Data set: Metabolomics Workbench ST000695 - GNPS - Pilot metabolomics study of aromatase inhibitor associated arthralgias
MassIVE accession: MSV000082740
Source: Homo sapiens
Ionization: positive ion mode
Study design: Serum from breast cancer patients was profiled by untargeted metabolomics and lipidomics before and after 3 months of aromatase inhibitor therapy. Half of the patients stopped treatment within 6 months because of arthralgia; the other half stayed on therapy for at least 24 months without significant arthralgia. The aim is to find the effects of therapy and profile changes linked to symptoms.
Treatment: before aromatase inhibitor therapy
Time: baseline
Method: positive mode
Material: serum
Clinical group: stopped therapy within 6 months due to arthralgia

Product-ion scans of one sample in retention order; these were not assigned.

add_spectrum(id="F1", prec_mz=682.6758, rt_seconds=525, peak_list=[
    (59.063,10.13),
    (250.255,2.25),
    (264.270,19.57),
    (265.273,10.28),
    (282.275,2.30),
    (601.603,7.40),
    (609.405,6.57),
    (618.620,5.29),
    (619.618,84.67),
    (637.625,27.71),
    (647.580,3.61),
    (664.641,2.75),
    (665.449,17.20),
    (682.675,100.00)
])

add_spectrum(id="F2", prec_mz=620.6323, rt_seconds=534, peak_list=[
    (266.285,17.81),
    (268.305,0.79),
    (284.295,4.45),
    (354.373,8.24),
    (525.217,1.41),
    (537.246,0.89),
    (555.262,0.90),
    (602.620,24.24),
    (603.560,0.50),
    (620.630,100.00)
])

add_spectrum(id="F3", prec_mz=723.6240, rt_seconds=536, peak_list=[
    (59.063,13.51),
    (264.271,0.66),
    (335.220,1.10),
    (369.347,0.78),
    (370.361,0.91),
    (579.367,0.70),
    (580.347,1.18),
    (632.630,0.70),
    (663.453,0.50),
    (706.503,15.00),
    (706.610,0.91),
    (721.293,1.18),
    (723.623,100.00)
])

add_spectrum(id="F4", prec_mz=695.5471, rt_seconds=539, peak_list=[
    (72.083,0.99),
    (165.091,5.34),
    (252.269,1.24),
    (264.268,15.84),
    (267.185,17.19),
    (282.277,2.55),
    (368.387,1.36),
    (580.538,4.50),
    (614.624,4.43),
    (632.630,56.40),
    (650.643,18.74),
    (660.592,1.51),
    (693.344,1.06),
    (695.546,100.00)
])

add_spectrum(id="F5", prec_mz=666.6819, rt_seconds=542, peak_list=[
    (59.063,9.91),
    (278.286,4.20),
    (279.297,3.08),
    (311.289,10.85),
    (311.302,2.02),
    (369.341,2.87),
    (369.353,5.97),
    (607.561,2.89),
    (630.655,2.35),
    (648.591,5.97),
    (648.654,49.24),
    (649.305,3.43),
    (664.567,1.81),
    (666.682,100.00)
])

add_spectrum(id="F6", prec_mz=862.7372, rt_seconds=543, peak_list=[
    (261.221,4.96),
    (545.458,6.58),
    (547.470,4.92),
    (549.484,18.84),
    (564.471,4.69),
    (565.472,5.87),
    (571.470,15.54),
    (573.485,18.42),
    (575.501,8.59),
    (591.491,4.87),
    (599.497,5.49),
    (809.703,7.57),
    (827.709,93.36),
    (862.742,100.00)
])

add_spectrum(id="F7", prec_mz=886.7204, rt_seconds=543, peak_list=[
    (195.036,11.49),
    (237.082,19.52),
    (253.091,8.97),
    (549.486,14.02),
    (573.487,8.11),
    (575.504,9.40),
    (587.464,9.13),
    (589.481,100.00),
    (595.473,7.80),
    (599.502,37.77),
    (615.494,10.99),
    (828.675,7.52),
    (851.712,49.10),
    (869.711,19.04)
])

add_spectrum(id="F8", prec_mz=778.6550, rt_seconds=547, peak_list=[
    (221.047,7.01),
    (239.056,4.77),
    (253.044,4.90),
    (461.291,6.95),
    (473.327,11.02),
    (491.337,6.64),
    (549.490,19.78),
    (575.497,11.94),
    (577.511,29.17),
    (710.393,4.75),
    (725.617,7.71),
    (743.622,82.13),
    (761.620,28.32),
    (778.655,100.00)
])

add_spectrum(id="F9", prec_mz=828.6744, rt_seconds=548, peak_list=[
    (184.073,11.11),
    (195.036,14.06),
    (517.425,1.91),
    (577.508,0.55),
    (599.502,2.99),
    (634.535,1.16),
    (645.464,0.68),
    (645.486,1.26),
    (769.465,2.76),
    (769.583,1.70),
    (770.593,3.61),
    (793.700,0.65),
    (828.676,100.00)
])

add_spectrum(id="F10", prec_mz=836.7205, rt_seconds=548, peak_list=[
    (184.072,74.44),
    (521.463,39.84),
    (537.447,43.71),
    (549.489,76.19),
    (563.462,100.00),
    (565.481,65.23),
    (575.501,44.25),
    (577.517,81.91),
    (591.500,61.25),
    (653.611,35.26),
    (777.588,34.80),
    (801.692,51.20),
    (818.671,34.41),
    (819.709,28.09)
])

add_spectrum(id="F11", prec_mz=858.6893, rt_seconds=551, peak_list=[
    (116.968,2.09),
    (184.072,3.69),
    (195.035,43.12),
    (237.081,1.43),
    (547.472,2.95),
    (549.483,1.24),
    (575.497,1.28),
    (646.645,2.34),
    (763.507,2.81),
    (775.529,1.22),
    (793.551,4.57),
    (823.599,2.46),
    (841.695,3.13),
    (858.698,100.00)
])

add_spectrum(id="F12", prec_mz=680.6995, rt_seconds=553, peak_list=[
    (59.063,6.67),
    (367.334,13.55),
    (369.352,17.96),
    (383.142,2.97),
    (439.197,4.66),
    (495.262,21.99),
    (551.327,23.02),
    (607.389,38.73),
    (645.562,8.79),
    (662.664,12.53),
    (663.451,100.00),
    (680.695,57.50)
])

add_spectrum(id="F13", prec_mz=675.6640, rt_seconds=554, peak_list=[
    (360.352,44.53),
    (640.626,100.00),
    (658.635,2.97),
    (675.663,13.53)
])

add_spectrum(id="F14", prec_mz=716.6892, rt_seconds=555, peak_list=[
    (59.063,26.03),
    (577.501,0.61),
    (714.375,0.88),
    (716.689,100.00)
])

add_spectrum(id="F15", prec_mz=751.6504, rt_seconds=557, peak_list=[
    (59.063,16.72),
    (568.487,1.17),
    (710.380,10.24),
    (710.420,0.65),
    (716.566,1.31),
    (733.496,3.32),
    (733.612,0.66),
    (751.657,100.00)
])

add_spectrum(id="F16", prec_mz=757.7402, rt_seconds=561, peak_list=[
    (83.087,1.22),
    (100.113,27.25),
    (184.069,1.36),
    (184.075,4.33),
    (337.242,7.07),
    (338.248,4.35),
    (355.252,2.53),
    (356.250,2.11),
    (636.529,1.13),
    (696.586,1.57),
    (697.592,19.17),
    (755.315,1.64),
    (755.376,1.23),
    (757.742,100.00)
])

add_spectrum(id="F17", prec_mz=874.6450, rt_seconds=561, peak_list=[
    (195.039,2.89),
    (217.017,37.84),
    (565.478,0.85),
    (575.476,3.59),
    (577.507,1.64),
    (589.510,1.15),
    (591.492,1.44),
    (601.519,1.72),
    (615.486,1.18),
    (678.441,1.78),
    (680.618,79.59),
    (857.721,1.04),
    (857.752,2.67),
    (874.644,100.00)
])

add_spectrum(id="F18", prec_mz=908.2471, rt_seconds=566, peak_list=[
    (184.072,2.61),
    (281.050,1.83),
    (341.017,2.06),
    (355.072,4.01),
    (356.068,2.60),
    (357.068,4.06),
    (429.088,6.59),
    (430.090,3.82),
    (431.084,5.22),
    (597.484,8.07),
    (599.505,8.63),
    (891.700,5.02),
    (891.735,1.75),
    (908.256,100.00)
])

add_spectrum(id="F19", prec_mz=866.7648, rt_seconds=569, peak_list=[
    (549.486,30.66),
    (551.501,20.45),
    (566.482,8.33),
    (567.485,7.65),
    (575.501,32.06),
    (577.516,54.49),
    (578.520,5.40),
    (579.527,7.97),
    (592.498,9.83),
    (593.504,12.61),
    (808.577,4.31),
    (831.738,13.70),
    (849.747,14.65),
    (866.765,100.00)
])

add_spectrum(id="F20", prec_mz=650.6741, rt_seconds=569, peak_list=[
    (264.270,2.09),
    (268.299,1.77),
    (282.277,1.10),
    (282.316,18.52),
    (296.325,2.97),
    (300.326,4.39),
    (354.375,1.40),
    (368.385,7.79),
    (382.396,1.32),
    (615.604,3.68),
    (632.616,2.52),
    (632.666,30.25),
    (633.664,1.70),
    (650.679,100.00)
])

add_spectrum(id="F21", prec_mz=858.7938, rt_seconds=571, peak_list=[
    (195.037,2.98),
    (311.255,2.65),
    (313.274,3.22),
    (337.272,2.04),
    (547.471,100.00),
    (549.486,75.98),
    (561.451,2.71),
    (573.484,5.52),
    (575.501,44.53),
    (585.452,5.19),
    (587.464,3.99),
    (613.479,3.04),
    (823.679,7.55),
    (841.683,39.29)
])

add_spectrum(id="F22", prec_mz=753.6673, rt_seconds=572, peak_list=[
    (59.063,12.57),
    (551.499,5.85),
    (570.536,1.32),
    (694.494,0.73),
    (753.663,100.00)
])

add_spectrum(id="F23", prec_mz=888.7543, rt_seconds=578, peak_list=[
    (277.215,3.42),
    (551.493,1.94),
    (573.483,2.61),
    (575.501,15.38),
    (577.519,33.50),
    (589.482,9.92),
    (591.496,4.31),
    (601.519,2.90),
    (603.525,2.82),
    (615.497,18.66),
    (617.510,2.18),
    (853.733,2.90),
    (871.733,31.67),
    (888.755,100.00)
])

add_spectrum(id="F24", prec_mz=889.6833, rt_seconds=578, peak_list=[
    (195.035,1.69),
    (575.506,2.58),
    (576.502,3.02),
    (577.516,5.01),
    (578.520,9.53),
    (589.475,1.48),
    (590.482,1.67),
    (615.491,1.83),
    (616.494,2.82),
    (616.512,1.68),
    (854.719,2.31),
    (871.719,1.71),
    (872.742,14.82),
    (889.683,100.00)
])

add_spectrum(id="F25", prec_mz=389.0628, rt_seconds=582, peak_list=[
    (116.968,23.95),
    (134.979,4.04),
    (152.990,1.82),
    (195.036,100.00),
    (329.008,1.69),
    (371.053,16.91),
    (389.063,7.21)
])

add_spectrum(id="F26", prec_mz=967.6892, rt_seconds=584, peak_list=[
    (116.969,4.26),
    (195.036,100.00),
    (203.181,3.71),
    (621.477,17.06),
    (622.481,9.54),
    (646.462,5.83),
    (646.486,9.28),
    (647.495,9.34),
    (648.503,11.52),
    (670.479,8.71),
    (672.482,4.76),
    (907.530,3.69),
    (950.732,10.31),
    (967.690,90.44)
])

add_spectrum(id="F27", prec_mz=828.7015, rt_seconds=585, peak_list=[
    (507.435,4.94),
    (519.441,5.15),
    (530.525,4.46),
    (531.438,5.36),
    (533.457,5.02),
    (545.458,3.85),
    (557.455,4.02),
    (561.480,6.33),
    (571.474,4.18),
    (573.483,8.21),
    (599.500,5.75),
    (810.761,31.52),
    (811.673,6.76),
    (828.695,100.00)
])

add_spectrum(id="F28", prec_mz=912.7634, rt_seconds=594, peak_list=[
    (337.272,1.28),
    (339.289,2.81),
    (575.499,1.94),
    (577.514,8.33),
    (597.485,2.94),
    (599.498,5.58),
    (601.515,79.10),
    (603.529,33.54),
    (613.477,4.65),
    (615.491,2.34),
    (625.519,3.00),
    (877.722,3.29),
    (895.728,24.82),
    (912.760,100.00)
])

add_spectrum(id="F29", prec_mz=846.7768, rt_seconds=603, peak_list=[
    (546.458,22.00),
    (547.465,47.32),
    (548.474,75.50),
    (549.479,100.00),
    (550.489,62.78),
    (551.492,62.55),
    (572.473,39.99),
    (573.479,72.76),
    (574.488,75.37),
    (575.492,96.52),
    (577.507,23.93),
    (600.503,29.84),
    (601.508,45.68),
    (829.715,78.65)
])

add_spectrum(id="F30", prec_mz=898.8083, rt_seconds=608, peak_list=[
    (575.496,9.65),
    (576.505,12.16),
    (577.510,13.20),
    (597.487,11.15),
    (598.490,38.26),
    (599.498,65.78),
    (600.506,71.02),
    (601.511,92.63),
    (602.521,45.25),
    (603.524,51.52),
    (625.509,9.78),
    (627.523,11.13),
    (863.734,10.87),
    (881.748,100.00)
])

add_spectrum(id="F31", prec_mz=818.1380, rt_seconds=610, peak_list=[
    (184.074,55.49),
    (518.536,27.95),
    (519.431,46.61),
    (520.531,100.00),
    (551.489,9.60),
    (575.501,39.25),
    (577.525,29.49),
    (782.703,57.21),
    (800.751,23.15),
    (800.785,69.45)
])

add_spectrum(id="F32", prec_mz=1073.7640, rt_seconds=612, peak_list=[
    (116.967,4.32),
    (134.978,1.29),
    (195.036,100.00),
    (846.728,1.06),
    (846.769,1.01),
    (877.757,1.76),
    (878.725,4.12),
    (879.675,1.23),
    (879.728,14.87),
    (1073.769,95.21)
])

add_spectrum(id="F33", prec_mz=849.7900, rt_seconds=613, peak_list=[
    (548.473,23.44),
    (549.480,51.14),
    (550.486,75.95),
    (551.493,87.36),
    (552.496,63.23),
    (574.490,36.54),
    (575.494,81.63),
    (576.500,100.00),
    (577.508,77.97),
    (578.512,65.16),
    (602.520,10.83),
    (603.524,24.96),
    (604.526,24.83),
    (832.736,27.95)
])

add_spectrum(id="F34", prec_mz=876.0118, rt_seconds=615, peak_list=[
    (574.490,16.36),
    (575.496,42.30),
    (576.504,77.56),
    (577.509,100.00),
    (578.513,80.99),
    (579.524,10.05),
    (580.526,7.15),
    (600.506,28.09),
    (601.510,62.71),
    (602.514,63.62),
    (603.525,24.84),
    (604.528,23.40),
    (840.737,6.55),
    (858.752,63.71)
])

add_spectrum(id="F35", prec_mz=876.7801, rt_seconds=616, peak_list=[
    (575.494,5.50),
    (576.500,10.90),
    (577.507,17.04),
    (578.512,17.98),
    (579.515,11.81),
    (580.527,2.15),
    (600.504,2.47),
    (601.509,7.79),
    (602.513,12.43),
    (603.516,11.15),
    (604.529,4.22),
    (605.533,2.97),
    (859.754,11.33),
    (876.781,100.00)
])

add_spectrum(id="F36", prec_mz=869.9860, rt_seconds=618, peak_list=[
    (535.464,53.58),
    (537.486,53.48),
    (545.158,11.60),
    (549.486,74.62),
    (561.489,91.45),
    (563.500,60.85),
    (563.529,22.11),
    (572.574,37.13),
    (575.506,100.00),
    (589.521,50.38),
    (596.471,22.74),
    (598.588,36.44),
    (852.712,21.75),
    (852.843,10.87)
])

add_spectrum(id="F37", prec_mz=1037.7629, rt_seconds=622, peak_list=[
    (116.967,4.18),
    (182.187,1.77),
    (195.036,91.75),
    (576.520,2.32),
    (827.708,5.65),
    (843.681,10.02),
    (848.781,4.72),
    (849.770,6.03),
    (849.805,2.21),
    (850.769,2.11),
    (853.721,3.43),
    (853.742,9.78),
    (903.750,2.18),
    (1037.767,100.00)
])

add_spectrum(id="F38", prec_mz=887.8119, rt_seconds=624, peak_list=[
    (587.503,30.88),
    (588.505,60.32),
    (589.518,49.69),
    (590.520,100.00),
    (591.532,8.07),
    (592.537,16.80),
    (599.502,20.73),
    (600.505,44.15),
    (601.514,22.32),
    (602.521,50.37),
    (614.521,9.37),
    (852.753,6.52),
    (869.851,23.36),
    (870.758,46.81)
])

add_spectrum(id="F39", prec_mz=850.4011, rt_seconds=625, peak_list=[
    (549.486,26.07),
    (550.490,55.91),
    (551.498,25.98),
    (552.505,29.20),
    (553.508,7.09),
    (575.501,39.18),
    (576.505,100.00),
    (577.512,39.09),
    (578.520,40.09),
    (579.525,8.69),
    (603.533,3.05),
    (604.534,9.41),
    (605.539,2.20),
    (832.742,2.69)
])

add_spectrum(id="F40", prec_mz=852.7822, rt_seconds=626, peak_list=[
    (550.486,4.72),
    (551.493,10.65),
    (552.495,14.65),
    (553.501,10.94),
    (554.511,6.01),
    (555.513,3.33),
    (575.499,1.79),
    (576.508,6.10),
    (577.507,14.53),
    (578.510,23.66),
    (579.516,18.87),
    (580.527,8.01),
    (581.532,5.74),
    (852.778,100.00)
])

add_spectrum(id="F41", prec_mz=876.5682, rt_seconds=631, peak_list=[
    (574.490,2.76),
    (575.502,32.85),
    (576.506,91.34),
    (577.511,100.00),
    (578.521,78.31),
    (579.525,65.93),
    (601.518,25.72),
    (602.522,84.84),
    (603.526,81.83),
    (604.537,15.78),
    (605.540,13.40),
    (841.748,2.90),
    (858.757,2.68),
    (859.764,17.80)
])

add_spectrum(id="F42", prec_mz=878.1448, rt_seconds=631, peak_list=[
    (575.501,12.39),
    (576.507,45.04),
    (577.511,91.09),
    (578.517,100.00),
    (579.526,73.09),
    (580.528,56.08),
    (601.520,6.57),
    (602.522,37.88),
    (603.527,79.58),
    (604.529,74.87),
    (605.540,13.52),
    (606.545,11.39),
    (842.764,4.26),
    (860.768,21.76)
])

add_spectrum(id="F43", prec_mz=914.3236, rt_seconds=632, peak_list=[
    (592.539,4.41),
    (601.514,3.23),
    (602.522,4.06),
    (603.530,4.82),
    (604.543,3.66),
    (605.542,3.83),
    (608.862,2.48),
    (609.866,27.08),
    (610.872,29.61),
    (611.878,21.23),
    (612.885,13.33),
    (613.892,6.14),
    (895.858,7.35),
    (914.326,100.00)
])

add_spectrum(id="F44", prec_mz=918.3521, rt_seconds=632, peak_list=[
    (612.884,9.92),
    (613.891,99.51),
    (614.895,10.30),
    (915.398,1.06),
    (918.353,100.00)
])

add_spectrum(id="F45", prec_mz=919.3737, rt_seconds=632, peak_list=[
    (612.885,3.53),
    (613.892,53.77),
    (614.895,100.00),
    (615.898,5.14)
])

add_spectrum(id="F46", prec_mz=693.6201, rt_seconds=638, peak_list=[
    (135.117,2.02),
    (147.116,1.94),
    (161.133,1.86),
    (162.135,2.46),
    (175.150,1.98),
    (243.207,1.81),
    (244.212,2.28),
    (259.234,1.74),
    (369.350,25.76),
    (370.355,83.15),
    (371.358,100.00),
    (372.362,41.31),
    (676.600,2.76),
    (693.627,40.92)
])

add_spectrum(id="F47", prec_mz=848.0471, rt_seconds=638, peak_list=[
    (548.470,39.37),
    (548.498,27.41),
    (549.487,77.41),
    (550.491,90.89),
    (550.521,29.58),
    (551.499,32.42),
    (573.492,35.94),
    (574.482,100.00),
    (574.579,54.67),
    (575.497,64.80),
    (576.498,69.90),
    (577.520,57.71),
    (789.623,45.56),
    (830.827,27.69)
])

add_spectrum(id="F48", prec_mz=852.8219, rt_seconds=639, peak_list=[
    (549.486,1.52),
    (550.488,4.71),
    (551.500,21.17),
    (552.505,53.60),
    (553.509,52.71),
    (577.517,25.48),
    (578.521,89.90),
    (579.524,100.00),
    (580.534,3.68),
    (581.538,3.94),
    (606.550,1.36),
    (607.552,1.80),
    (835.763,2.55),
    (850.047,1.66)
])

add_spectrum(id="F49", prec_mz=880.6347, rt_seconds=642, peak_list=[
    (575.503,6.29),
    (577.516,25.77),
    (578.519,41.65),
    (579.525,92.66),
    (580.528,100.00),
    (581.533,58.64),
    (582.548,4.44),
    (603.532,17.07),
    (604.538,18.31),
    (605.541,47.62),
    (606.547,64.44),
    (607.547,40.38),
    (608.561,3.96),
    (863.794,4.38)
])

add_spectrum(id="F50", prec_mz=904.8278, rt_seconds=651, peak_list=[
    (265.252,6.60),
    (339.289,3.12),
    (341.304,2.47),
    (577.516,38.31),
    (603.530,86.04),
    (605.545,100.00),
    (606.582,2.39),
    (606.805,2.19),
    (607.159,7.01),
    (607.555,12.08),
    (631.563,41.38),
    (887.803,16.88),
    (901.924,6.62),
    (904.826,66.41)
])

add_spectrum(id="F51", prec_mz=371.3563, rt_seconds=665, peak_list=[
    (116.968,6.61),
    (135.116,2.15),
    (136.121,2.24),
    (147.116,2.10),
    (148.121,2.96),
    (149.132,1.59),
    (161.132,2.46),
    (162.135,4.24),
    (163.141,1.84),
    (195.036,13.87),
    (268.948,1.56),
    (310.997,2.59),
    (329.006,4.25),
    (371.357,100.00)
])

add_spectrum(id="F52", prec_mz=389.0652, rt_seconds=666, peak_list=[
    (116.968,26.83),
    (134.978,4.31),
    (152.988,1.75),
    (195.036,100.00),
    (329.006,1.54),
    (371.054,14.51),
    (389.062,4.81)
])

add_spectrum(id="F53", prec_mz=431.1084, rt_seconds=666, peak_list=[
    (116.968,12.09),
    (134.978,2.90),
    (195.036,57.91),
    (237.082,100.00),
    (371.055,1.48),
    (431.110,9.08)
])

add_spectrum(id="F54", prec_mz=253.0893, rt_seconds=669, peak_list=[
    (59.064,40.41),
    (88.937,1.33),
    (114.954,2.21),
    (116.968,63.53),
    (134.979,6.15),
    (152.989,3.19),
    (195.036,100.00),
    (253.087,10.90)
])

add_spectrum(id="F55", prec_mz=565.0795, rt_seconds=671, peak_list=[
    (116.969,3.32),
    (195.037,16.15),
    (237.087,1.13),
    (252.957,1.75),
    (268.952,2.49),
    (310.994,5.24),
    (329.008,16.88),
    (353.044,1.47),
    (371.055,100.00),
    (565.077,8.51)
])

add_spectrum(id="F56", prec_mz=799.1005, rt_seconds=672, peak_list=[
    (217.018,48.61),
    (393.033,2.84),
    (411.047,100.00),
    (587.052,5.24),
    (587.078,2.10),
    (605.077,31.08),
    (799.102,17.24)
])

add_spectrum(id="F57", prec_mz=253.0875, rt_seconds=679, peak_list=[
    (59.063,43.95),
    (88.937,1.10),
    (114.955,2.70),
    (116.968,64.70),
    (134.978,6.88),
    (152.989,3.29),
    (192.998,1.41),
    (195.036,100.00),
    (253.090,10.41)
])

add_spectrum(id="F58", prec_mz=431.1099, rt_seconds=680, peak_list=[
    (116.968,12.49),
    (134.979,3.34),
    (152.991,1.78),
    (195.036,65.38),
    (237.083,100.00),
    (431.112,10.96)
])

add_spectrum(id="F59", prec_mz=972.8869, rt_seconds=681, peak_list=[
    (573.499,1.30),
    (575.505,7.35),
    (577.508,3.41),
    (601.521,8.53),
    (603.532,6.56),
    (673.602,16.22),
    (675.620,13.90),
    (699.630,4.02),
    (701.644,4.92),
    (703.658,1.03),
    (954.962,3.11),
    (955.860,3.43),
    (955.894,1.20),
    (972.888,100.00)
])

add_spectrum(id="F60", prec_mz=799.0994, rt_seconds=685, peak_list=[
    (217.017,44.24),
    (393.033,2.55),
    (409.734,1.36),
    (411.044,100.00),
    (587.064,4.49),
    (605.071,29.93),
    (799.103,17.93)
])

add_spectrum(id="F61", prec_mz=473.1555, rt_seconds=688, peak_list=[
    (59.063,8.39),
    (116.967,16.97),
    (134.978,3.57),
    (152.988,1.40),
    (195.036,83.84),
    (201.045,2.82),
    (217.018,2.02),
    (237.083,100.00),
    (279.091,18.16),
    (279.187,1.58),
    (308.966,1.33),
    (388.195,1.96),
    (412.949,2.21),
    (473.158,26.64)
])

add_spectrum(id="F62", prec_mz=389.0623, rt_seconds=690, peak_list=[
    (116.969,25.76),
    (134.979,3.57),
    (152.990,2.00),
    (195.036,100.00),
    (329.005,1.34),
    (371.054,20.39),
    (389.062,7.41)
])

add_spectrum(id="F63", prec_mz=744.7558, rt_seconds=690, peak_list=[
    (97.104,4.58),
    (111.119,5.49),
    (125.129,4.06),
    (184.072,10.10),
    (298.273,7.39),
    (385.247,4.38),
    (447.489,53.91),
    (543.582,13.01),
    (603.531,4.34),
    (603.550,13.48),
    (615.614,4.15),
    (727.696,7.53),
    (727.728,89.79),
    (744.756,100.00)
])

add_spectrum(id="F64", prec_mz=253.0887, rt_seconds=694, peak_list=[
    (59.063,43.46),
    (88.937,1.90),
    (114.952,2.00),
    (116.968,63.13),
    (134.979,5.32),
    (152.989,2.19),
    (195.036,100.00),
    (253.089,12.01)
])

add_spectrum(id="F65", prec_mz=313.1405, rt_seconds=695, peak_list=[
    (59.062,3.84),
    (62.985,6.70),
    (91.055,75.00),
    (105.029,5.90),
    (149.023,100.00),
    (205.086,22.91),
    (217.015,2.26),
    (226.990,15.23),
    (239.073,3.96),
    (269.023,3.36),
    (269.039,6.09),
    (295.235,5.28),
    (296.200,6.39),
    (313.144,35.79)
])

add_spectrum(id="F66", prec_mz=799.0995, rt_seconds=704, peak_list=[
    (217.018,49.88),
    (393.034,2.37),
    (411.045,100.00),
    (587.058,4.54),
    (605.073,32.76),
    (781.084,1.06),
    (781.776,1.45),
    (799.099,17.66)
])

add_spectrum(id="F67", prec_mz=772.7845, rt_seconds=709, peak_list=[
    (97.102,2.30),
    (111.117,2.17),
    (125.132,2.86),
    (184.073,5.12),
    (279.231,4.22),
    (298.272,3.40),
    (475.521,44.12),
    (492.549,6.53),
    (517.500,1.96),
    (531.517,2.11),
    (571.616,3.45),
    (643.638,3.66),
    (755.759,86.52),
    (772.785,100.00)
])

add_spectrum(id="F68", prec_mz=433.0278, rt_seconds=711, peak_list=[
    (116.967,8.07),
    (119.086,6.18),
    (195.036,35.52),
    (196.039,6.58),
    (197.043,5.82),
    (217.018,20.36),
    (237.084,10.85),
    (238.085,11.52),
    (238.999,100.00),
    (239.089,48.29),
    (314.983,4.42),
    (345.057,5.39),
    (416.214,11.56),
    (433.028,39.99)
])

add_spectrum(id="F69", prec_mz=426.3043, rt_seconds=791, peak_list=[
    (59.063,4.23),
    (101.060,33.20),
    (217.141,7.70),
    (238.997,8.51),
    (240.005,6.40),
    (278.995,7.81),
    (336.861,16.66),
    (351.215,4.13),
    (354.870,29.03),
    (372.887,5.31),
    (409.238,5.57),
    (409.278,71.83),
    (409.403,5.57),
    (426.305,100.00)
])

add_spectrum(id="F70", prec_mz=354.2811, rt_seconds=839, peak_list=[
    (59.053,13.61),
    (87.046,6.11),
    (103.077,32.26),
    (175.134,21.50),
    (195.038,5.08),
    (233.984,5.57),
    (273.256,4.41),
    (294.011,3.74),
    (309.240,5.12),
    (312.975,12.01),
    (319.265,14.73),
    (337.223,38.30),
    (337.254,4.01),
    (354.284,100.00)
])

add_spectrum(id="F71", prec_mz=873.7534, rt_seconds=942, peak_list=[
    (573.479,4.44),
    (574.496,53.33),
    (575.499,57.82),
    (576.499,95.72),
    (599.509,18.16),
    (600.510,100.00),
    (600.529,13.63),
    (602.518,27.30),
    (602.531,9.10),
    (856.715,5.43),
    (856.752,16.29)
])

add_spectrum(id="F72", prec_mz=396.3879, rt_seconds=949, peak_list=[
    (59.063,100.00),
    (71.087,4.10),
    (101.060,20.25),
    (113.133,4.93),
    (149.024,89.89),
    (195.036,3.88),
    (249.076,12.06),
    (250.184,3.66),
    (261.149,10.47),
    (325.222,5.01),
    (343.229,3.43),
    (378.184,2.70),
    (379.211,49.15),
    (379.249,35.18)
])

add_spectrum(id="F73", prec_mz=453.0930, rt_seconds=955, peak_list=[
    (217.017,28.88),
    (259.064,100.00),
    (277.072,1.71),
    (332.957,1.17),
    (453.095,29.59)
])

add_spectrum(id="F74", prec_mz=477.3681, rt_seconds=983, peak_list=[
    (59.064,29.05),
    (116.966,2.15),
    (195.035,34.74),
    (217.017,11.72),
    (303.042,20.79),
    (363.308,7.59),
    (417.209,12.19),
    (477.367,100.00)
])

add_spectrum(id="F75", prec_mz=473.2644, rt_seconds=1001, peak_list=[
    (59.062,8.54),
    (116.968,16.24),
    (134.977,5.36),
    (152.990,1.61),
    (195.035,91.50),
    (217.020,1.28),
    (237.083,100.00),
    (279.092,19.29),
    (412.977,2.35),
    (473.262,56.20)
])

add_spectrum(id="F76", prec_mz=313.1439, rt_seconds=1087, peak_list=[
    (59.064,3.96),
    (65.040,3.40),
    (91.056,100.00),
    (118.088,31.52),
    (119.090,45.95),
    (149.024,97.07),
    (176.116,4.97),
    (205.085,32.15),
    (211.114,6.80),
    (222.122,6.27),
    (239.071,13.02),
    (253.049,5.95),
    (294.916,4.82),
    (296.230,3.22)
])
